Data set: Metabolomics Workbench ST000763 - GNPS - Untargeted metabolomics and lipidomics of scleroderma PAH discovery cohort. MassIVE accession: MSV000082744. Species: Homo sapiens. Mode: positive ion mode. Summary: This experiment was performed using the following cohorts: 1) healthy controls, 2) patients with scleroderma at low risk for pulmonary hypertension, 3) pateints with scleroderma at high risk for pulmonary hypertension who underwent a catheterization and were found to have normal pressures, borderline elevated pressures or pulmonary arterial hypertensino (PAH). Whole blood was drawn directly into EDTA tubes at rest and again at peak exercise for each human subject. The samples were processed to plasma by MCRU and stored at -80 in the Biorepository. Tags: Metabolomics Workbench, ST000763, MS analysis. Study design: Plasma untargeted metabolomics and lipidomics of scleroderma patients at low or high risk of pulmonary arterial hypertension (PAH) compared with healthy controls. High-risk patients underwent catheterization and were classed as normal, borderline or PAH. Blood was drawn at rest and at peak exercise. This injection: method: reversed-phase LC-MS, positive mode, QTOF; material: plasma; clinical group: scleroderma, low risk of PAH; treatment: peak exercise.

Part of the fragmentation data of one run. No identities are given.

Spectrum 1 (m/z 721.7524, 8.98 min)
mass: 721.7510 686.6138 658.6527 634.6478 616.6401 580.5318 451.2154 397.2745 370.3529 266.2855 88.1135
abundance: 1.000 0.035 0.016 0.151 0.015 0.022 0.016 0.032 0.021 0.014 0.353

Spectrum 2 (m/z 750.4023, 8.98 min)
mass: 750.4037 709.3775
abundance: 0.158 1.000

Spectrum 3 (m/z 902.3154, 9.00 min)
mass: 902.3110 885.7134 867.7308 867.6936 842.6168 771.6118 674.6349 629.4727 605.4811 605.4456 603.4869 599.5069 575.5007 88.1129
abundance: 1.000 0.162 0.082 0.111 0.078 0.065 0.069 0.078 0.137 0.079 0.082 0.104 0.160 0.287

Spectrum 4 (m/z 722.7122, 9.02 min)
mass: 722.7079 704.6926 646.6452 635.6492 607.5623 589.5175 575.5017 561.4894 463.3740 425.3611 423.3466 369.3511 88.1130 59.0634
abundance: 1.000 0.058 0.022 0.020 0.042 0.017 0.019 0.018 0.018 0.031 0.018 0.098 0.030 0.086

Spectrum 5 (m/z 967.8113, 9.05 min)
mass: 967.8132 880.7164 880.6953 685.5625 184.0726
abundance: 1.000 0.013 0.007 0.014 0.154

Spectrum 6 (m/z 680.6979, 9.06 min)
mass: 680.6929 663.4512 662.6669 645.5638 607.3918 551.3301 495.2630 383.3344 369.3507 59.0631
abundance: 1.000 0.990 0.232 0.194 0.294 0.189 0.155 0.079 0.302 0.069

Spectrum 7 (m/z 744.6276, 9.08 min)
mass: 727.5600 709.5833 709.5087 686.6330 684.4155 684.3916 665.6593 662.5678 603.5334 369.3447 337.2782 184.0719 88.1149
abundance: 0.183 0.052 0.172 1.000 0.042 0.106 0.063 0.137 0.508 0.137 0.048 0.329 0.225

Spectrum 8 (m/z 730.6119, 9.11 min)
mass: 730.6071 695.5738 369.3504 367.3349
abundance: 0.657 0.235 1.000 0.044

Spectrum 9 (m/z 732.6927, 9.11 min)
mass: 732.6953 730.3597 697.6234 697.5901 645.5833 547.3361 411.3549 371.3583 370.3516 369.3493 337.2764 184.0722 88.1137
abundance: 1.000 0.008 0.008 0.030 0.007 0.016 0.007 0.025 0.041 0.026 0.007 0.043 0.138

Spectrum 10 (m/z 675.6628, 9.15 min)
mass: 675.6631 640.6255 360.3517
abundance: 0.133 1.000 0.346

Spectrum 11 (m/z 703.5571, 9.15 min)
mass: 703.5610 686.5504 685.5482 662.3763 640.6241 632.4692 615.4725 614.4705 585.4663 574.4659 335.2174 317.2032 247.1300 184.0729
abundance: 1.000 0.022 0.085 0.010 0.017 0.030 0.107 0.025 0.010 0.009 0.027 0.014 0.020 0.060

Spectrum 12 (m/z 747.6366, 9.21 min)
mass: 747.6323 687.6287 687.6060 681.6223 661.6621 641.6241 640.6302 467.2603 370.3503 184.0763 102.1281 89.1161 88.1139 59.0645
abundance: 1.000 0.115 0.034 0.306 0.025 0.049 0.058 0.024 0.040 0.054 0.042 0.206 0.590 0.062

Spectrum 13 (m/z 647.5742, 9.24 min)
mass: 647.5720 645.5090 629.6168 477.4321 453.3806 385.3053 371.2919 369.3492 367.3332 359.2924 287.2713 279.2319 243.2046 135.1163
abundance: 1.000 0.011 0.009 0.007 0.007 0.008 0.015 0.152 0.026 0.033 0.010 0.052 0.013 0.007

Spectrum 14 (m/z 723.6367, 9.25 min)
mass: 723.6359 688.6228 663.4484 660.6663 636.6600 608.5625 578.5348 578.5104 450.3621 424.3883 424.3552 340.2925 88.1132 59.0628
abundance: 1.000 0.038 0.011 0.041 0.064 0.011 0.013 0.013 0.016 0.013 0.010 0.015 0.136 0.098

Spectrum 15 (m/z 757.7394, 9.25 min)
mass: 757.7364 740.5403 740.5143 697.5850 696.5896 669.5790 637.5246 398.3017 397.2896 338.2394 337.2405 184.0713 100.1125 83.0879
abundance: 1.000 0.038 0.030 0.437 0.018 0.043 0.018 0.031 0.022 0.108 0.133 0.040 0.230 0.019

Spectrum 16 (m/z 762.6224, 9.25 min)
mass: 745.6310 680.6200 601.5188 575.5007 573.4871 547.4697 545.4550 519.4382 517.4260 491.4078 489.3919 467.4102 465.3929 463.3768
abundance: 0.172 0.757 0.429 0.191 0.494 0.367 0.314 0.221 0.248 0.649 0.120 0.078 1.000 0.421

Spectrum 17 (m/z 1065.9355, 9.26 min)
mass: 1048.9191 1048.8744 1048.8193 895.7575 895.7280 675.6583 669.6240 640.6235 391.2832 310.3062 308.2975 282.2777 184.0717 149.0244
abundance: 0.148 0.485 0.148 0.161 0.215 0.388 0.308 0.803 1.000 0.194 0.096 0.243 0.099 0.159

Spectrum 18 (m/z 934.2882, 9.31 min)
mass: 934.2869 917.7030 899.7668 874.5681 821.4710 749.4224 626.5201 625.5132 624.5034 623.4970 622.4867 621.4854 527.3040 219.1754
abundance: 1.000 0.013 0.011 0.010 0.008 0.013 0.008 0.020 0.015 0.015 0.018 0.011 0.010 0.014

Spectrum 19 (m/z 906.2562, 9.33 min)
mass: 906.2563 889.2252 503.1023 429.0861 415.0366 369.1193 355.0706 341.0170 295.1015 281.0499 266.9995 221.0830 207.0309 147.0644
abundance: 1.000 0.011 0.017 0.184 0.013 0.008 0.121 0.052 0.016 0.041 0.012 0.035 0.012 0.007

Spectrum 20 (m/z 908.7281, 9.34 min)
mass: 908.7294 891.7026 613.4787 611.4688 601.5181 599.5031 597.4848 573.4838 337.2724
abundance: 1.000 0.145 0.023 0.026 0.043 0.371 0.414 0.027 0.021

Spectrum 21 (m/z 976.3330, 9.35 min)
mass: 976.3397 923.5234 916.6276 916.5226 916.3848 914.3759 913.3945 911.4601 894.7180 891.6008 891.5355 88.1131
abundance: 1.000 0.018 0.036 0.036 0.031 0.018 0.018 0.069 0.080 0.035 0.027 0.262

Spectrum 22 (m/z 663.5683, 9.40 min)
mass: 663.5627 607.3926 369.3510 295.2260 277.2161
abundance: 0.620 0.064 1.000 0.307 0.135

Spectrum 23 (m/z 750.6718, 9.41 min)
mass: 750.6683 577.5219 575.5078 563.5048 549.4876 535.4639 521.4513 505.4243 493.4227 479.4088 477.3911 453.3928 451.3793 88.1131
abundance: 1.000 0.017 0.018 0.021 0.100 0.020 0.024 0.025 0.025 0.020 0.046 0.028 0.017 0.158

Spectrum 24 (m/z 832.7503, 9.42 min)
mass: 815.6769 773.5095 649.5145 603.5369 601.5182 575.4965 549.4800 547.4758 523.4695 521.4529 313.2788 184.0726 88.1132
abundance: 0.297 0.119 0.086 0.241 1.000 0.097 0.068 0.064 0.986 0.300 0.041 0.059 0.187

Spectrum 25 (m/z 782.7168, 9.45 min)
mass: 782.7062 780.0385 765.6588 747.6252 723.4921 599.4930 579.5320 577.5147 551.5040 523.4884 523.4598 184.0720 88.1135
abundance: 1.000 0.059 0.080 0.103 0.237 0.065 0.136 0.079 0.430 0.054 0.045 0.895 0.186

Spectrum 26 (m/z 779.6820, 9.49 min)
mass: 762.6441 744.6229 726.6148 714.5768 474.3314 473.3326 222.0495 221.0484 59.0633
abundance: 0.086 1.000 0.122 0.042 0.217 0.081 0.066 0.104 0.063

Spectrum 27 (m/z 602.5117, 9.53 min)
mass: 602.5145 585.4492 542.9142 88.1138
abundance: 1.000 0.031 0.030 0.624

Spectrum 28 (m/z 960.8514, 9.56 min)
mass: 960.8426 943.7993 943.7381 925.8033 925.7643 651.5326 649.5177 647.5028 639.5015 625.5197 623.4960 613.4792 88.1141
abundance: 1.000 0.030 0.079 0.028 0.027 0.025 0.254 0.043 0.016 0.052 0.021 0.027 0.068

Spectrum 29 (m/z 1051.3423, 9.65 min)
mass: 1051.3523 1034.8060 1016.8507 1000.8087 1000.7306 991.6630 897.6890 823.6497 822.6806 821.6620 794.6506 184.0725 89.1148 88.1141
abundance: 1.000 0.024 0.024 0.039 0.024 0.031 0.037 0.116 0.036 0.092 0.028 0.244 0.027 0.220

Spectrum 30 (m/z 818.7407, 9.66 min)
mass: 801.6859 601.5064 600.5034 575.4941 573.4760 572.4714 547.4622 546.4571 545.4484 523.4612 522.4570 521.4486 520.4417 519.4337
abundance: 0.948 0.629 0.362 0.461 0.652 0.398 0.530 0.426 0.359 0.858 0.871 1.000 0.713 0.533

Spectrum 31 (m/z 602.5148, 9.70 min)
mass: 602.5187 585.4778 88.1140
abundance: 1.000 0.035 0.415

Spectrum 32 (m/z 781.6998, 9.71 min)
mass: 781.6966 764.6532 763.6406 746.6237 728.5993 722.5155 722.4822 579.5285 566.5193 521.4490 507.4327 476.3240 475.3355 59.0636
abundance: 1.000 0.023 0.019 0.147 0.026 0.026 0.017 0.016 0.017 0.024 0.018 0.042 0.021 0.085

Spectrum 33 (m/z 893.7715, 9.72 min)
mass: 876.7107 622.4883 621.4835 620.5308 598.4874 597.4835 596.4727 595.4681 574.4893 573.4854 572.4722 571.4687 548.4723 547.4672
abundance: 0.850 0.490 0.211 0.199 0.351 0.189 0.373 0.183 1.000 0.589 0.714 0.420 0.214 0.148

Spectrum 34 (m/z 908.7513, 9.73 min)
mass: 908.7461 893.7274 891.7021 850.6809 848.6738 848.6183 823.6715 628.5228 609.5130 605.5543 597.4745 563.4851 507.3114 59.0624
abundance: 1.000 0.021 0.059 0.037 0.132 0.040 0.087 0.030 0.015 0.015 0.015 0.017 0.014 0.025

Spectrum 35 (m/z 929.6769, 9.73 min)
mass: 929.6727 894.6278 871.6715 847.6694 832.5307 818.5040 771.6213 601.5142
abundance: 0.417 0.071 0.122 1.000 0.041 0.044 0.068 0.075

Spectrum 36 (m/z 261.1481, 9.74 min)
mass: 201.0654 200.0680 160.0392 159.9993 159.0321 158.9951 142.0389 141.0390 140.0000 99.9804 98.9748 88.1130
abundance: 0.141 0.047 0.189 0.126 0.460 0.377 0.158 0.236 0.715 0.280 1.000 0.243

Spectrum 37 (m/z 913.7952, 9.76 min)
mass: 896.7386 614.4819 604.5358 603.5322 602.5206 601.5172
abundance: 0.398 0.058 0.391 0.204 1.000 0.466

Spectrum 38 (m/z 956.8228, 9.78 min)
mass: 956.8212 939.7420 898.6938 874.6871 873.6949 871.6685 798.6619 597.4788 88.1139
abundance: 1.000 0.023 0.077 0.507 0.033 0.034 0.029 0.026 0.053

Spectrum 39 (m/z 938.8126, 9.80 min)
mass: 938.8051 935.8047 921.7518 903.7479 651.5385 639.4995 629.5482 627.5337 625.5193 603.5286 601.5171 577.5204 575.5022 88.1133
abundance: 1.000 0.008 0.050 0.009 0.007 0.011 0.019 0.163 0.015 0.007 0.037 0.038 0.010 0.156

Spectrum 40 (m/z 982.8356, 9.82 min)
mass: 982.8365 965.7315 924.7147 900.7072 899.7065 897.6885 824.6772 88.1131
abundance: 0.937 0.151 0.203 1.000 0.044 0.147 0.096 0.081

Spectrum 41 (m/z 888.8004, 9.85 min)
mass: 888.7932 871.7360 603.5342 601.5170 577.5142 575.5012 573.4838 88.1140
abundance: 1.000 0.036 0.071 0.234 0.045 0.160 0.027 0.420

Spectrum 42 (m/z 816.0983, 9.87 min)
mass: 577.5231 521.4560 495.4361 184.0751 86.0984
abundance: 1.000 0.187 0.243 0.604 0.076

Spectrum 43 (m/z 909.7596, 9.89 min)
mass: 909.7563 906.7697 892.7157 851.7252 851.6965 849.6936 824.6843 611.5107 564.4951 563.5001 562.4893 561.4828 547.4611 59.0644
abundance: 1.000 0.007 0.010 0.019 0.027 0.095 0.122 0.007 0.009 0.014 0.008 0.007 0.007 0.030

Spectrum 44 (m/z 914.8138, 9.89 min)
mass: 914.8110 897.7503 603.5302 601.5165 599.5047 88.1140
abundance: 1.000 0.026 0.083 0.111 0.023 0.363

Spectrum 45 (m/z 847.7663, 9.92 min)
mass: 830.7181 602.5119 601.5082 600.5046 576.4949 575.4916 574.4855 573.4774 552.4952 551.4930 550.4812 549.4774 548.4717 547.4655
abundance: 0.812 0.655 0.658 0.274 0.384 0.415 0.333 0.196 0.206 0.281 0.860 1.000 0.707 0.311

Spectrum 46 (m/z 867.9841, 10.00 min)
mass: 851.7147 611.8745 580.5291 579.5280 578.5164 565.7970 564.7921 563.7902 552.4929 523.4789 495.4496 116.1436 89.1151 88.1137
abundance: 0.155 0.356 0.807 0.681 0.439 0.266 0.524 0.294 0.333 0.258 0.403 0.170 0.404 1.000

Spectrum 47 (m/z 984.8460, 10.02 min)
mass: 984.8469 926.7234 902.7247 901.7073 899.7142 88.1131
abundance: 0.824 0.158 1.000 0.058 0.061 0.045

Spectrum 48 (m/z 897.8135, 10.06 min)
mass: 880.7444 862.7359 626.5217 624.5067 623.5030 602.5209 601.5182 600.5051 599.5024 598.4901 597.4866 576.5063 575.5031 574.4908
abundance: 1.000 0.136 0.150 0.219 0.095 0.774 0.445 0.774 0.435 0.645 0.359 0.291 0.173 0.116

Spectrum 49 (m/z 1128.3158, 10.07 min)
mass: 1128.3094 1111.2814 651.1483 577.1254 503.1102 429.0873 415.0380 369.1178 355.0681 341.0167 295.1030 281.0514 221.0834 207.0314
abundance: 1.000 0.028 0.007 0.007 0.040 0.106 0.011 0.008 0.120 0.022 0.014 0.037 0.029 0.009

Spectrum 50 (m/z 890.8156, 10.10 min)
mass: 890.8074 873.7458 617.5135 603.5335 577.5184 575.5015 88.1135
abundance: 1.000 0.063 0.019 0.055 0.401 0.064 0.407

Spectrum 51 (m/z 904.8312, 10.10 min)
mass: 904.8264 102.1285 74.0974
abundance: 1.000 0.390 0.016

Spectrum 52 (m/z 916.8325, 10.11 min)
mass: 916.8272 603.5336 601.5174 88.1132
abundance: 1.000 0.130 0.046 0.603

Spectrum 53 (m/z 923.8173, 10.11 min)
mass: 906.7610 652.5368 650.5214 649.5172 626.5214 625.5181 624.5058 623.5031 602.5220 601.5179 600.5060 576.5057 575.5020 313.2537
abundance: 1.000 0.174 0.575 0.248 0.702 0.348 0.324 0.138 0.585 0.314 0.127 0.590 0.368 0.125

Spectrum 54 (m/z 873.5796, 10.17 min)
mass: 870.9832 856.7433 838.7357 602.5193 601.5188 600.5044 599.5005 578.5201 577.5169 576.5034 575.5002 574.4894 573.4863 263.2370
abundance: 0.063 0.996 0.153 0.453 0.331 0.889 0.724 0.319 0.208 1.000 0.917 0.535 0.382 0.090

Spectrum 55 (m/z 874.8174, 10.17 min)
mass: 857.7462 839.7379 603.5236 602.5214 601.5075 600.5045 599.5025 579.5234 578.5206 577.5070 576.5036 575.4973 574.4897 573.4866
abundance: 1.000 0.131 0.330 0.267 0.920 0.827 0.318 0.235 0.228 0.981 0.982 0.728 0.411 0.129

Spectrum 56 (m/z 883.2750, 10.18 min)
mass: 883.2759 857.7649 857.7198 610.8816 603.5212 602.5273 601.5019 600.5032 599.4966 579.8276 577.5067 576.5034 575.4957 574.4845
abundance: 0.686 0.184 0.210 0.243 0.404 0.466 0.958 1.000 0.293 0.363 0.650 0.740 0.654 0.193

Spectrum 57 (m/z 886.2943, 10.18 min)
mass: 886.2930 869.7633 868.7397 867.8325 613.8915 612.5058 600.5035 589.5073 586.4887 581.8338 576.5109 565.5071 564.5074 563.5054
abundance: 1.000 0.129 0.159 0.194 0.330 0.182 0.107 0.105 0.100 0.527 0.113 0.278 0.537 0.257

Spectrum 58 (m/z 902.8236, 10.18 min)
mass: 899.9037 885.7684 884.7632 867.7659 607.5502 606.5393 605.5286 604.5256 603.5188 602.5134 601.5052 600.5085
abundance: 0.044 0.766 0.079 0.074 0.065 0.081 0.658 1.000 0.938 0.908 0.547 0.198

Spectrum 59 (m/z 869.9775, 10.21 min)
mass: 782.5727 782.5561 601.5346 599.5078 572.5930 570.5394 236.2295 89.1204 88.1138
abundance: 1.000 0.222 0.195 0.195 0.143 0.380 0.244 0.075 0.533

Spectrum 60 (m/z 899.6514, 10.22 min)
mass: 882.7607 864.7518 628.5382 626.5229 625.5200 604.5375 603.5358 602.5207 601.5184 600.5061 599.5029 576.5071 575.5037 339.2909
abundance: 1.000 0.173 0.068 0.255 0.118 0.511 0.309 0.880 0.664 0.905 0.689 0.241 0.152 0.055

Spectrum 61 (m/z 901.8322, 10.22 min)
mass: 884.7679 866.7568 628.5276 627.5245 606.5443 605.5405 604.5304 603.5258 602.5169 601.5115 600.5059 599.5022 577.5099 576.5060
abundance: 0.938 0.129 0.182 0.149 0.237 0.278 0.753 0.794 1.000 0.843 0.423 0.122 0.140 0.109

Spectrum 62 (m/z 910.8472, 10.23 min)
mass: 893.7569 892.8412 637.5184 625.5164 623.5010 613.5175 611.5032 601.5203 591.5294 589.5182 577.5201 563.5019 287.2372 269.2263
abundance: 0.368 0.252 0.094 0.186 0.197 0.166 0.218 0.054 0.099 1.000 0.059 0.132 0.080 0.056

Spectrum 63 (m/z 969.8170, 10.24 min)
mass: 89.1167 88.1139
abundance: 0.111 1.000

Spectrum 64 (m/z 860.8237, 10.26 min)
mass: 843.7407 825.7294 603.5322 601.5162 589.5167 587.5010 577.5171 575.5009 573.4863 565.5179 563.5003 561.4849 263.2369
abundance: 0.304 0.055 0.157 0.854 0.280 0.719 0.108 0.652 0.203 0.051 1.000 0.831 0.064

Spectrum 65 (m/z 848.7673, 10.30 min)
mass: 848.7632 846.0566 831.7389 603.5295 577.5133 575.4987 551.5022 551.3749 549.4832 265.2524
abundance: 0.531 0.049 0.187 0.564 0.808 0.918 0.310 0.056 1.000 0.061

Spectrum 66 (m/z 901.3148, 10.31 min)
mass: 884.7672 883.7624 628.5272 627.5249 626.5200 602.5133 601.5062 600.5020 580.5237 579.5232 578.5181 577.5126 576.5029 288.2399
abundance: 0.291 0.214 0.132 0.320 0.176 0.152 0.300 0.146 0.328 1.000 0.843 0.341 0.074 0.080

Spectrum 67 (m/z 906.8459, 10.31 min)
mass: 906.8394 102.1287 74.0981
abundance: 1.000 0.334 0.027

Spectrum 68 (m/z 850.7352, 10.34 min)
mass: 833.7437 605.5386 604.5369 579.5233 578.5211 577.5085 576.5052 575.5013 553.5081 552.5053 551.4948 550.4896 549.4854
abundance: 0.060 0.105 0.077 0.265 0.218 1.000 0.790 0.252 0.426 0.433 0.491 0.354 0.128

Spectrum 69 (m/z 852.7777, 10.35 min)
mass: 852.7776 801.6448 581.5248 580.5215 579.5148 578.5099 577.5070 576.5026 555.5143 554.5128 553.5051 552.4988 551.4890 550.4836
abundance: 1.000 0.014 0.032 0.046 0.172 0.190 0.156 0.075 0.046 0.109 0.101 0.092 0.064 0.024

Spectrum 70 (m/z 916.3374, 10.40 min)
mass: 916.3356 614.8944 613.8904 612.8845 611.8774 610.8718
abundance: 1.000 0.039 0.309 0.666 0.730 0.090

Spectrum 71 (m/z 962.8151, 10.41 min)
mass: 962.8123 945.7867 944.8845 927.7830 880.7424 879.7233 641.5590 634.6492 617.5500 603.5345 601.5172 577.5172 102.1307 80.0519
abundance: 1.000 0.034 0.038 0.022 0.281 0.026 0.018 0.047 0.064 0.050 0.024 0.033 0.020 0.017

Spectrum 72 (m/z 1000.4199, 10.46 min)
mass: 1000.4242 983.7807 965.6832 932.7648 894.8839 699.5450 699.5226 679.5597 655.5648 653.5466 627.5283 116.1408 102.1280 88.1137
abundance: 1.000 0.107 0.058 0.095 0.089 0.062 0.126 0.165 0.248 0.245 0.171 0.063 0.072 0.175

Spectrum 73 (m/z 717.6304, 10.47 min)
mass: 717.6298 610.2492 395.3739 372.3607 371.3601 370.3561 369.3530 243.2154 189.1632 184.0796 184.0688 161.1307 149.1295 147.1147
abundance: 1.000 0.075 0.069 0.301 0.724 0.655 0.285 0.037 0.049 0.040 0.050 0.039 0.037 0.037

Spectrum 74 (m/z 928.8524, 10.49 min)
mass: 911.7941 893.7828 655.5547 654.5518 653.5489 631.5559 629.5401 628.5362 627.5284 605.5376 604.5368 579.5241 578.5208 577.5169
abundance: 1.000 0.107 0.574 0.439 0.107 0.136 0.562 0.464 0.212 0.220 0.210 0.531 0.591 0.233

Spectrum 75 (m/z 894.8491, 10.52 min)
mass: 894.8409 834.7435 614.6127 612.4935 597.4816 579.5228 578.5250 577.5153 552.5084 552.4877 551.5104 550.4679 88.1135
abundance: 1.000 0.016 0.015 0.007 0.007 0.010 0.047 0.018 0.015 0.010 0.017 0.009 0.180

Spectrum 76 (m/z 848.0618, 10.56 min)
mass: 761.5970 760.6235 760.5593 602.5067 576.5074 575.5027 574.4980 574.4771 565.5474 565.5155 550.4940 549.4917 548.4965 548.4667
abundance: 0.247 0.247 0.185 0.457 0.805 0.724 1.000 0.321 0.213 0.372 0.577 0.611 0.349 0.523

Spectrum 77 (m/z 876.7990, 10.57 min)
mass: 876.7942 859.7703 605.5403 603.5296 579.5273 579.0923 577.5145 575.4996 265.2525
abundance: 0.571 0.152 0.121 0.866 0.288 0.050 1.000 0.336 0.065

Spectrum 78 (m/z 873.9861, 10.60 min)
mass: 856.7423 603.5435 602.5290 600.5021 599.4970 591.5278 578.5161 577.5181 576.5037 575.4966 574.5889 574.4863 573.4866 369.3546
abundance: 0.616 0.236 0.248 0.819 0.406 0.398 0.208 0.225 1.000 0.594 0.435 0.496 0.204 0.202

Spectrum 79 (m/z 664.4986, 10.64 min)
mass: 664.4938 629.5386 577.4102 563.3958 552.3396 551.3262 496.2688 369.3510
abundance: 0.130 0.071 0.043 0.042 0.067 0.050 0.084 1.000

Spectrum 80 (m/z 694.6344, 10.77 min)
mass: 694.6382 579.5308 371.3583 370.3545 369.3510
abundance: 0.412 1.000 0.394 0.709 0.267

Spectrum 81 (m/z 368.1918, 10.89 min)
mass: 350.2419 247.8809 102.1259 88.1125
abundance: 1.000 0.841 0.540 0.836

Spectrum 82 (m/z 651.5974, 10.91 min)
mass: 651.6056 389.3399 375.3246 369.3510 363.3256 349.3068 313.2884 273.2563 245.2302 243.2113 237.1801 177.1648 81.0713
abundance: 1.000 0.016 0.056 0.356 0.237 0.020 0.014 0.014 0.017 0.023 0.019 0.016 0.037

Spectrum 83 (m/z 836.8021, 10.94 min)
mass: 819.7723 591.5620 577.5170 565.5490 563.5378 551.4977 549.4863 537.5223 184.0731
abundance: 0.153 0.100 0.192 0.162 1.000 0.083 0.051 0.597 0.045

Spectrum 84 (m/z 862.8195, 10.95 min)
mass: 862.8152 845.7937 617.5830 603.5314 591.5687 589.5522 577.5150 575.5016 565.5520 563.5353 561.5230
abundance: 1.000 0.131 0.036 0.070 0.085 0.857 0.091 0.128 0.537 0.484 0.082

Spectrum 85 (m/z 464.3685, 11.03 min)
mass: 464.3719 447.1088 431.0924 381.2133 343.0074 102.1289 88.1149 74.0984
abundance: 1.000 0.060 0.040 0.052 0.047 0.079 0.110 0.805

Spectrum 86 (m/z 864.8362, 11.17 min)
mass: 847.8069 619.6003 605.5502 593.5877 591.5685 579.5308 577.5172 565.5496 563.5362
abundance: 0.170 0.078 0.042 0.073 1.000 0.043 0.217 0.799 0.176

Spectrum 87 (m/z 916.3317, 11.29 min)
mass: 916.3376 613.8923 612.8842 611.8770 610.8698
abundance: 1.000 0.120 0.304 0.359 0.047

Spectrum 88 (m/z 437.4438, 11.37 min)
mass: 437.4479 420.3152 395.2228 392.2855 377.2426 377.1990 354.2039 350.3450 350.2163 225.1261 150.0239 149.0242 102.1303 88.1133
abundance: 0.664 0.158 0.091 0.300 0.183 0.128 0.129 0.278 0.070 0.097 0.103 0.293 0.078 1.000

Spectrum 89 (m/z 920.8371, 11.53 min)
mass: 920.8384 647.5729 623.5743 369.3511
abundance: 0.955 0.207 1.000 0.105

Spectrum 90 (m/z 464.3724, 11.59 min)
mass: 464.3712 447.1029 431.0822 429.2789 381.2037 343.0132 88.1133 74.0984
abundance: 1.000 0.078 0.033 0.043 0.067 0.039 0.102 0.707

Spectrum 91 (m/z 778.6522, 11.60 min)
mass: 778.6537 761.6334 760.6501 743.6210 725.6175 579.5388 491.3413 473.3291 461.2873 221.0464 116.1455
abundance: 1.000 0.121 0.035 0.861 0.102 0.035 0.037 0.269 0.065 0.171 0.054
